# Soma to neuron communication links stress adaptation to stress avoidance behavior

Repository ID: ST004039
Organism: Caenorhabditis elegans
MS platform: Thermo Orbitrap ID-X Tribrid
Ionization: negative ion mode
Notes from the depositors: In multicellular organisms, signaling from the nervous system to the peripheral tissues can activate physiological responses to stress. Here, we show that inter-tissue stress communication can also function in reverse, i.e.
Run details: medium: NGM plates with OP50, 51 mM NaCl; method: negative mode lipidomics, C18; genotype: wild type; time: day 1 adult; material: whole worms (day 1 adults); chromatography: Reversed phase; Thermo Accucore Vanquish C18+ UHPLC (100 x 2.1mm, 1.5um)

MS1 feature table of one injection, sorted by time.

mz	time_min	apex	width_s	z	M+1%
436.9702	0.98	4.4e4	9	-	-
465.2347	1.01	3.0e5	11	1	21
273.1707	1.01	1.1e5	29	-	-
329.1969	1.01	9.7e4	32	-	-
445.1870	1.01	7.2e4	11	-	-
383.2072	1.01	6.7e4	18	-	-
427.2697	1.01	5.0e4	28	-	-
401.2905	1.03	9.2e4	23	-	-
295.1914	1.03	9.0e4	26	-	-
367.2123	1.03	8.1e4	35	-	-
331.1914	1.03	5.5e4	6	-	-
411.2381	1.03	5.2e4	41	-	-
291.1601	1.03	5.0e4	23	-	-
263.0646	1.06	1.9e5	8	-	-
481.2284	1.06	1.4e5	17	-	-
413.2904	1.06	8.6e4	20	-	-
344.2438	1.06	7.6e4	6	-	-
429.2854	1.06	7.3e4	26	-	-
409.2954	1.06	6.3e4	18	-	-
325.1843	1.06	5.5e4	14	-	-
515.2860	1.06	5.0e4	21	-	-
294.0693	1.08	3.2e5	18	-	-
285.2070	1.08	2.3e5	29	-	-
437.2396	1.08	2.1e5	14	-	-
299.1863	1.08	1.8e5	33	-	-
445.0659	1.08	1.6e5	17	-	-
275.1135	1.08	1.6e5	38	-	-
333.2070	1.08	1.4e5	15	-	-
534.2275	1.08	1.3e5	8	-	-
427.0552	1.08	1.3e5	15	-	-
251.1651	1.08	1.1e5	21	-	-
323.2226	1.08	1.0e5	23	-	-
443.1924	1.08	1.0e5	14	-	-
521.2601	1.08	9.4e4	23	-	-
436.1821	1.08	8.8e4	9	-	-
535.3119	1.08	8.6e4	20	-	-
399.1658	1.08	8.1e4	23	-	-
385.0630	1.08	8.1e4	9	-	-
561.2914	1.08	8.1e4	21	-	-
441.2128	1.08	6.8e4	11	-	-
